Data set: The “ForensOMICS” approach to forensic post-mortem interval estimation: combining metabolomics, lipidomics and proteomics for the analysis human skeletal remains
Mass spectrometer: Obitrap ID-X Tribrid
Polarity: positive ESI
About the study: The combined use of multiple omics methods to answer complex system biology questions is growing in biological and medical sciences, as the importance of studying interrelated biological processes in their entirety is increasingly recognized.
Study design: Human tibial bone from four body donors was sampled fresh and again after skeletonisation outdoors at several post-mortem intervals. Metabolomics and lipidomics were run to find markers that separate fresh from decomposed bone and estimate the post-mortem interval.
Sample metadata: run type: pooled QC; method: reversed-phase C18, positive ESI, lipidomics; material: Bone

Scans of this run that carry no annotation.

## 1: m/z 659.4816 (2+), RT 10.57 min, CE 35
High	133.0857 173.4645 173.4550 177.1118 221.1382
Mid	341.3405 265.1643 993.7424 740.4625 1081.7982 117.0909 353.2168 385.3679 736.8162 134.0890 291.6719 378.3364 201.1872
Low	211.1126 314.3574 159.1370 131.0700 140.8985 126.2005 137.9617

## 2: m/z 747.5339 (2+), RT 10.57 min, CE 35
High	133.0856 173.4610 177.1118
Mid	147.3572 221.1380 147.3676 297.3149 147.3771 960.5919 637.1044 739.5230 1388.2036 341.3415 548.3293 147.3482 385.3663 1168.8578 147.3373 1249.2590 270.1825 841.2302 1327.8158 828.5125 199.1258 457.1483 259.4829 147.3872
Low	309.0924 252.4674 214.1077 256.9904 747.5327 131.0699 158.4664 155.6120 136.0684

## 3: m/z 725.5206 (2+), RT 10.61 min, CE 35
High	133.0856 173.4605 177.1118
Mid	221.1381 717.5087 341.3417 309.1903 175.0963 385.3674 1124.8156 265.1642 1080.8000
Low	1213.8782 134.0892 397.2425 1168.8457 899.5432 873.5510 221.6402 1031.6210 855.5089 1036.7554 1081.7941 353.2187 199.1244 227.3091 207.6376 485.3019 990.8843 413.4596 178.1162 394.2647 193.8395 222.1419 226.9126 202.9047

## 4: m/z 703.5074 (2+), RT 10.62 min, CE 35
High	133.0856 177.1118 173.4625
Mid	221.1381 173.4533 199.1250 341.3427 353.2170 694.9937 1168.8427 1169.8639 265.1650 828.5151 1048.6395 992.7482
Low	297.3146 385.3677 872.5441 175.0962 1033.5613 1213.8755 1018.4556 686.5162 740.4661 855.5157 519.6691 248.3514 238.8297 161.1171 259.7479 225.5330 553.1141 203.7482 156.7216 139.9693 138.1401

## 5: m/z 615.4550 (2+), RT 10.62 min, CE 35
High	133.0857 177.1118 173.4568
Mid	221.1381 147.3556 598.4594 173.4660 243.1501 117.0907 147.3661 199.1254 784.4901 828.5147 131.0704 147.3463 147.3752 371.2288 949.7227 622.0350 385.3687
Low	416.2571 227.1994 245.2513 992.7435 441.1960 147.3851 397.2438 408.4630 351.2429 175.0512 147.2264 147.3367 167.0191 126.6114 118.6865 129.3135

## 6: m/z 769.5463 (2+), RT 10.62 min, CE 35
High	173.4573 133.0856 177.1119 221.1379
Mid	173.4667 769.5458 761.5343 199.1248 341.3423 652.6046 1004.6207 1213.8821 353.2177 327.2017 597.3405 943.5806 392.7964 1380.8354 289.0666 763.2101 177.1043 580.9371 413.3995 1032.8423 334.1236 323.5982
Low	735.4310 233.4774 281.7659 178.1167 238.9241 228.1459 244.5022 209.9471 161.1164 132.2884

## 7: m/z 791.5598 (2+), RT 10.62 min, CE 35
High	173.4599 133.0857 177.1118
Mid	221.1378 199.1252 175.0964 341.3416 353.2177
Low	199.6261 385.3696 787.2582 374.3553 783.5473 292.1905 650.5400 238.9227 239.5965 205.8080 361.8740 308.7343 292.4452 151.1696 277.4722 179.3983 144.7726 139.1587

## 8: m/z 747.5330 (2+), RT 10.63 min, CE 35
High	173.4606 133.0857 177.1119
Mid	221.1382 739.5213 341.3412 1004.6151 747.5315
Low	960.5896 976.4482 309.1908 592.8036 642.8500 486.9938 265.1643 508.3736 184.4814 266.1074 229.3344 217.7211 221.1269 139.5090 128.9274

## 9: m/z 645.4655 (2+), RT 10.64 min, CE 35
High	133.0856 173.4614 177.1119 221.1380
Mid	147.3591 1008.7452 313.3094 283.1752 872.5464 636.9539 147.3487 147.3394 991.4697 147.3783 229.6521 754.1421 117.0907 147.3693 131.0701 722.4147
Low	637.4451 1051.4602 235.1828 240.5543 236.4454 265.1664 300.4623 213.1469 133.1153 147.3307

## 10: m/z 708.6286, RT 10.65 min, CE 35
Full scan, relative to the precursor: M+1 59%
High	369.3549
Mid	277.2180 295.2286 147.1176 161.1334 495.2701
Low	663.4592 135.1175 243.2121 607.3954 439.2070 175.1492 215.1808 81.0703 95.0859 109.1017 149.1333 551.3312 259.2435 121.1017 189.1648 83.0859 233.2275 257.2282 203.1806 93.0703 383.1443 123.1175 247.2437 287.2755 369.3263 107.0859 133.1016 327.0797

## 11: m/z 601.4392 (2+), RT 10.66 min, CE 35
High	133.0857 173.4561 177.1118 173.4656
Mid	221.1384 134.0888 921.6938 199.1252 313.3102 965.7155 829.5148 178.1159 357.3366 593.9288 917.5710 964.4186 829.4307 117.0906 314.3136 877.6724 419.3757 193.0158 368.7104 290.8146 508.8214 358.3383 331.5524
Low	207.2577 224.7348 376.4940 131.0699 176.4932 151.2095 176.3598 148.8702 144.6894

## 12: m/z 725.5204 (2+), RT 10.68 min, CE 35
High	133.0856 173.4589 177.1118 221.1380
Mid	341.3420 229.6510 353.2172 725.5163 385.3662
Low	916.5629 265.1641 397.2428 594.3096 124.0803 717.5135 327.2009 175.0961 1374.0575 409.1193 451.3057 207.6388 309.1883 287.3927 626.4690 474.1848 163.6918 287.3653 199.1247 226.7863 266.4523 131.0703 145.4660 140.1276 163.1155 143.0903 133.7504

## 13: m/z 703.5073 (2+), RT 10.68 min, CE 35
High	133.0857 173.4647 177.1119 173.4550
Mid	221.1381 341.3412 229.6518 723.4411 872.5364 397.2425 385.3673 449.7199 1004.6168
Low	1125.8219 1124.8158 342.3442 265.1634 283.1750 353.2178 837.6821 221.6398 719.5615 1138.6218 131.0699 411.8647 309.1892 152.9514 176.8588 265.7093 364.8493 232.5181 361.6941 161.1174 191.0196 134.0896 150.5757

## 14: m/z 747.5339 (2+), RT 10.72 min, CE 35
High	133.0856 173.4619 177.1117
Mid	221.1380 178.1151 1301.9224 1124.8135 134.0890 267.5058
Low	1014.3986 355.7914 243.1501 341.3409 353.2164 199.1248 137.3994 148.8880 287.1385 182.2017 186.3683 166.9346 160.7180

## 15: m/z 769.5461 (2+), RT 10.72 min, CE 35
High	133.0856 173.4640 177.1119 173.4541
Mid	221.1378 385.3676 769.5394 1049.6523 1241.3312 643.7952 761.5383 1005.6179 937.7383 699.1556 662.6793 1460.9910 265.1638 985.1841 883.3931 309.1917 186.8694 131.0700 390.3439
Low	201.1046 141.7287 136.6653 133.3790

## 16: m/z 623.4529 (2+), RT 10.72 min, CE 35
High	133.0857 173.4645 177.1120 173.4550
Mid	221.1381 265.1646 920.6884 313.3099 117.0909 353.2174 357.3354 1007.4089 855.6996 1192.8116 483.7184 667.6894 903.1404 755.3245 616.0700
Low	771.7980 299.2469 1135.5547 671.5685 341.7764 222.1566 792.2288 767.4572 674.8494 372.7690 168.2598 131.0697 153.4990 154.1111 137.3109 115.2730 113.8206

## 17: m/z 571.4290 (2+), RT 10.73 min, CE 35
High	133.0857 177.1118
Mid	173.4646 199.1250 428.2612 147.3604 173.4553 147.3508 554.4309 147.3712 221.1388 117.0906 696.4400 341.3403 372.2327 636.3815 134.0893 147.3409 678.4093 610.4070 387.2615 478.5137 235.5042
Low	327.1994 427.0948 310.8452 251.4547 221.6394 254.1436 147.3794 153.9641 131.0698 159.1069 111.1169 147.3314 141.5687

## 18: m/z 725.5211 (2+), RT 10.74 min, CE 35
High	133.0857 177.1119
Mid	173.4604 221.1381 341.3416 147.3628 385.3680 725.5208 199.1248 265.1640 353.2173 872.5407 717.5082 175.0963 309.1906 147.3528
Low	397.2439 916.5665 297.3151 1036.7728 283.1756 1212.8644 161.1171 992.7416 899.5427 124.0801 873.5320 1125.8115 219.1222 168.1068 131.0699 1081.7949 355.7908 243.1517 327.2019 147.3721

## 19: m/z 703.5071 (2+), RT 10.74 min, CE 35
High	133.0857 173.4572 177.1118
Mid	221.1383 173.4667 341.3419 385.3680 199.1249 175.0961 1213.8754 872.5411 131.0700 1080.8044 740.4616 134.0889
Low	860.6586 309.1909 622.9235 829.5165 734.5405 916.5626 828.5133 498.9788 324.2651 1244.4763 307.4568 883.9587 263.8622 223.1545 124.0798 171.1953 157.9272 158.0104 170.8735 127.6348 144.9869

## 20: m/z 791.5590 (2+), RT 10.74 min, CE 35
High	133.0857 173.4562 177.1119
Mid	173.4657 221.1382 341.3421 783.5497 1213.8849 1433.0089 385.3698 309.1916 783.0405 1158.5765 1125.8180 338.8495
Low	522.2098 256.9724 261.0849 197.6891 260.8862 246.0316 156.3372 134.0887 143.1907 152.7734 134.4692

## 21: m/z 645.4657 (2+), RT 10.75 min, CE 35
High	133.0857 177.1119 173.4560
Mid	173.4655 221.1380 131.0703 117.0908 313.3096 872.5363 357.3378 353.2174 740.4623 1096.7959 637.4528 1052.7665
Low	407.3122 964.7074 784.5029 469.9927 432.8301 342.2705 280.5390 469.2174 324.5569 125.2827 184.1615 134.0889 164.5121 128.9495 135.9058 160.0895

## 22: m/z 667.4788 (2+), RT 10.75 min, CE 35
High	133.0857 177.1118 173.4599
Mid	221.1379 147.3556 313.3099 199.1250 357.3363 147.3660 667.4760 243.1508 658.9650 147.3454 134.0891 784.4899
Low	1097.7980 175.0963 353.2158 1096.7860 1053.7753 740.4703 1256.1689 635.3820 147.3362 920.6876 283.1761 916.5648 229.6514 279.4968 829.5255 256.3292 147.3268 653.0768 147.3756 155.0986 182.4742

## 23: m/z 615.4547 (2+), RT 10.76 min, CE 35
High	133.0857 173.4601 177.1119
Mid	221.1384 147.3533 147.3634 199.1249 117.0910 784.4853 309.1898 385.3688 948.7154 265.1642 147.3739 131.0701 993.7495
Low	147.3438 856.4995 992.7429 569.6771 653.3454 637.0119 960.1056 242.9968 1122.1985 290.0103 302.9805 580.6428 510.8297 134.0892 191.9972 155.0985 112.2283 147.3831 121.1559 114.6051

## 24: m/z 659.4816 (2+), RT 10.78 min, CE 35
High	133.0857 173.4632 177.1118
Mid	221.1380 341.3411 173.4541 117.0908 992.7418 652.4189 828.5103 199.1253 651.4707 131.0701 1080.7877 385.3716 377.3676 978.6575 342.7634 470.2897 1207.1593 161.1169 616.3893
Low	682.8068 165.5602 609.6999 151.2673 673.0004 336.2974 524.8277 410.9201 134.0891 224.1659 127.5823 154.0885 165.2489 163.9733

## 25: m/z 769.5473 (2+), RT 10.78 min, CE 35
High	173.4609 133.0857 177.1121
Mid	221.1379 769.5443 761.5361 229.6522 341.3416 1004.6152 243.1516 1239.4086 794.0718 1136.6901 283.1744 199.1248 385.3681 678.8323 954.3902
Low	514.0051 232.0103 207.0381 188.0417 131.0702

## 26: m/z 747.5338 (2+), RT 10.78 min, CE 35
High	133.0857 173.4561 177.1119 173.4656
Mid	221.1384 199.1251 341.3394 309.1901 747.5428 1257.8987 385.3716 221.6399 960.5920 961.5933 1213.8877 1004.6287 239.1483 353.2164 1168.8364 342.3455 715.8387 916.5654 1136.7021 711.7350 1206.5784 791.2029 131.0700 175.0963 950.7233 229.6532 670.8837
Low	786.3359 457.5143 283.1754 346.2114 212.4356

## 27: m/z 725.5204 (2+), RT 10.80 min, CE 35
High	133.0857 177.1119 173.4565
Mid	221.1378 173.4662 341.3422 199.1245 385.3681 1168.8510 229.6521 451.3779 1257.8937
Low	717.5089 161.1167 1125.8127 1213.8805 207.6384 265.1642 309.1909 175.0968 297.3149 1124.8329 218.3084 1036.7548 397.2455 199.6267 353.2160 717.0038 472.8632 134.0890 386.3677 369.7636 850.5925 511.0609 409.0444 131.0699

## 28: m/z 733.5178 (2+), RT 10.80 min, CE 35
High	133.0856 173.4608 177.1118 221.1380
Mid	313.3097 357.3376 131.0701 1052.7727 1053.7631 725.5084 1310.2640 1422.2344 243.1517 353.2177
Low	1141.8213 385.3166 1133.6917 302.7926 134.0891 725.0111 724.3830 496.8594 309.1902 594.8174 800.7968 233.1039 199.1255 259.7196 515.0643 685.7075 202.0373 199.4010 137.1757 223.1024 232.7367 218.1145

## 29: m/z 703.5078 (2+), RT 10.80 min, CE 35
High	133.0857 173.4633 177.1119
Mid	221.1382 199.1250 341.3412 173.4541 385.3692 695.4948 1125.8229 1124.8174 229.6513 309.1893 694.9926 251.6639
Low	828.5076 415.2578 207.6389 327.2000 899.5441 1385.2235 353.2167 265.1653 397.2436 1057.1816 872.5321 243.1517 255.0884 526.8486 573.3436 131.0702 224.1296 218.8966 155.0986 226.8820 237.4558

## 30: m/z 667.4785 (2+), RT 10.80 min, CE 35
High	133.0856 173.4584 177.1118 221.1380
Mid	147.3592 313.3100 659.4638 353.2165 199.1257 147.3685 828.5121 147.3478 582.4167
Low	124.0804 131.0699 811.4888 961.5942 210.4130 357.3364 217.9671 178.1156 161.3638 211.4859 147.3383 148.4362 153.4743 153.0650 147.3867 143.4955 147.3793

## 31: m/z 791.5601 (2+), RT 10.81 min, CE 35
High	133.0856 173.4583 177.1118
Mid	791.5627 147.3544 221.1382 147.3654 199.1249 265.1647 1092.6659 147.3745 1300.9155 219.1227 1181.7312 1174.0579 656.9072 899.5496 309.1913 552.4805 147.3342 147.3449 353.2164 250.2862 161.1166 282.3811 444.4533 296.9625
Low	294.2687 147.3260 174.2913 237.5998 279.5861 409.6577 157.6742 146.6189 147.3931

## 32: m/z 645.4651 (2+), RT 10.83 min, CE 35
High	133.0856 173.4648 177.1118 173.4551
Mid	221.1381 117.0907 199.1252 313.3097 175.0963 1008.7351 872.5367 283.1750 1141.8151 353.2163 131.0702 207.6387 309.1899
Low	636.9514 1019.8322 870.2611 551.4536 1058.4214 637.4531 210.3891 1001.3641 340.7552 237.4832 243.0493 208.3235 185.0683 167.5367 269.6568 141.0172 150.0372 170.0709 129.1625

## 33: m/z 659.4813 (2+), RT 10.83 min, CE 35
High	133.0857 173.4629 177.1119
Mid	221.1382 117.0907 173.4541 385.3688 353.2186 131.0702 309.1903 828.5166 767.4633 134.0889 229.6513 175.0964 473.8003
Low	1200.3843 508.4837 476.8353 199.1254 199.6456 221.6408 186.9736 201.7402 168.5285 123.7595 126.1949

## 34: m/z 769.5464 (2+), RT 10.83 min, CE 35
High	133.0857 173.4641 177.1119 173.4546
Mid	221.1384 769.5425 341.3419 385.3676 1301.9436 1097.9969 131.0700 531.1280 199.1259 309.1899 1338.2672 1009.8402 229.6514 251.6653 595.9717 453.8540 372.7164 570.7383 529.3226
Low	807.0219 152.5498 786.1917 176.5323 173.6577 190.8934 146.7381 134.0886 137.4572 154.7365 139.5047

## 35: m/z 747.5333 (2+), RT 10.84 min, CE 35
High	133.0857 173.4599 177.1120 221.1380
Mid	341.3393 916.5646 385.3669 199.1253 1004.6292 739.0184 1301.9314 1212.8761 353.2174 1256.9047 397.2452 727.0425 1125.8232
Low	1076.6527 730.5353 771.1606 737.6223 502.4299 261.3228 568.5599 131.0702 309.1915 384.3813 216.9385 189.8303 322.1346

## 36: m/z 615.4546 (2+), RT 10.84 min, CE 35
High	173.4639 133.0856 173.4543 177.1118
Mid	199.1248 221.1376 117.0905 341.3423 591.3591 636.3959 376.3925 267.0926 598.4615 309.1889 740.4694 415.2561 209.8188 221.3000
Low	172.3170 342.1978 179.7376 143.3812 120.3875 134.7253 145.6187 131.6472 112.7931 117.9664

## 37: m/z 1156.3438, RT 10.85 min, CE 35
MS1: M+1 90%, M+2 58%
High	173.4624
Mid	173.4520
Low	423.9141 511.6482 186.2760 762.3262 301.1505 245.4962 186.4277 173.4900 173.3539 155.2286 112.2024 122.2737 119.4857

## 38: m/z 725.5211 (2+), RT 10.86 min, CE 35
High	133.0856 173.4612 177.1119
Mid	221.1382 385.3685 1124.8220 341.3403 1256.8972 251.6652 131.0703
Low	1125.8262 327.2010 1169.8528 309.1900 855.5173 857.5863 725.5152 1168.8519 265.1642 199.1240 1239.4994 828.5080 1076.6112 1034.6611 447.1239 647.0869 590.1023 282.9259 461.6236 211.8688 340.8327 195.3037 148.0284 124.4546 133.2478 128.7246

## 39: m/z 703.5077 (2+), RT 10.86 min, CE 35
High	133.0857 173.4612 177.1120
Mid	221.1380 147.3600 341.3414 147.3500 265.1649 385.3679 1372.2378 147.3792 695.4926
Low	1124.8263 131.0702 147.3393 1301.0115 261.6840 243.1509 147.3700 851.3394 266.4459 595.9544 363.3979 371.2335 353.2160 221.3381 151.0694 150.8664 152.8050 139.1453 174.0863 123.6093

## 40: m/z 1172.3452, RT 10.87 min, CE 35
High	666.9946 202.7988 348.3562 164.8472
